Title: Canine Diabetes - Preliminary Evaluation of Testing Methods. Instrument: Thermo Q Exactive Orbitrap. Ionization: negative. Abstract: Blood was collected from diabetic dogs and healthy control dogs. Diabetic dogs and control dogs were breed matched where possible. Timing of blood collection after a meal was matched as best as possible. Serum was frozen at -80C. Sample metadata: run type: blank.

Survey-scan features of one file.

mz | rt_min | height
207.052 | 7.03 | 2.8e4
164.047 | 7.03 | 7.7e4
123.056 | 7.04 | 2.7e4
156.041 | 7.05 | 5.0e4
126.031 | 7.05 | 5.9e4
88.966 | 7.06 | 5.4e4
139.051 | 7.06 | 4.6e4
90.980 | 7.06 | 2.9e4
90.981 | 7.07 | 3.2e4
110.036 | 7.08 | 7.4e4
82.971 | 7.12 | 5.8e4
120.020 | 7.12 | 3.4e4
116.035 | 7.12 | 1.2e5
154.062 | 7.12 | 3.9e4
91.030 | 7.12 | 3.6e4
82.029 | 7.12 | 3.4e4
124.052 | 7.13 | 7.6e4
146.036 | 7.13 | 2.6e4
209.068 | 7.13 | 2.5e4
89.010 | 7.14 | 4.3e4
199.007 | 7.14 | 4.1e4
89.024 | 7.16 | 1.4e5
87.020 | 7.17 | 2.8e4
89.024 | 7.19 | 1.5e5
191.057 | 7.19 | 2.9e4
232.944 | 7.22 | 2.7e4
164.836 | 7.24 | 9.8e4
219.087 | 7.24 | 4.6e4
166.062 | 7.25 | 5.1e4
112.040 | 7.25 | 3.6e4
88.966 | 7.25 | 4.1e4
90.981 | 7.25 | 3.0e4
91.029 | 7.27 | 3.2e4
92.025 | 7.28 | 1.6e5
89.010 | 7.31 | 3.4e4
182.921 | 7.31 | 2.8e4
123.902 | 7.31 | 1.6e5
125.900 | 7.31 | 1.0e5
114.936 | 7.31 | 6.2e4
180.923 | 7.31 | 4.2e4
